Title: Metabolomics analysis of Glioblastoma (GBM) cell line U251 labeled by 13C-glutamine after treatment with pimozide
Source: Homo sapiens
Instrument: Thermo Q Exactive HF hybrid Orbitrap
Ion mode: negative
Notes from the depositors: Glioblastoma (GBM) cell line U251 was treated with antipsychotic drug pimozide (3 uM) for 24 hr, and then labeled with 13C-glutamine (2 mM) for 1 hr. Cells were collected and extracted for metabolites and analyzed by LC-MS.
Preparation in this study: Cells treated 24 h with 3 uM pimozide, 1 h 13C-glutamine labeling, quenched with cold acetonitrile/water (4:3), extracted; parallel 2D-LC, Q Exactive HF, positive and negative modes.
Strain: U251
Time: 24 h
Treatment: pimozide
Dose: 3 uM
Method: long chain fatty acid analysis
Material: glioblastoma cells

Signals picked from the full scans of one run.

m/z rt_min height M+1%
284.223 11.05 4.6e6 18
443.317 11.06 5.3e6 32
313.165 11.06 1.0e6 -
590.347 11.06 7.3e5 35
546.284 11.08 5.1e6 29
536.300 11.08 1.8e6 28
223.171 11.08 8.9e5 -
243.197 11.10 9.7e5 15
557.310 11.11 2.6e6 27
271.228 11.11 1.4e6 18
436.284 11.11 4.4e7 23
645.306 11.13 3.2e6 37
343.171 11.14 2.0e6 -
621.306 11.15 7.1e7 32
269.212 11.15 9.7e5 18
507.273 11.16 2.8e6 28
478.294 11.16 2.8e7 26
538.351 11.17 2.9e6 30
524.335 11.17 3.6e6 28
483.273 11.18 1.9e6 25
526.294 11.18 1.1e6 29
609.306 11.19 1.1e6 35
531.273 11.21 4.1e6 31
555.274 11.21 2.4e6 29
566.347 11.21 4.6e7 31
580.363 11.22 4.0e7 32
563.348 11.22 2.4e6 29
506.325 11.22 9.4e5 -
406.227 11.23 8.4e5 -
502.294 11.25 1.0e6 27
597.305 11.25 8.2e7 30
554.347 11.25 1.7e6 28
353.201 11.27 6.8e6 19
498.354 11.27 7.5e5 -
614.405 11.27 1.9e6 34
343.171 11.28 7.9e6 26
600.388 11.28 2.0e6 38
528.309 11.30 4.4e6 32
297.244 11.30 1.4e6 20
604.361 11.30 1.4e6 31
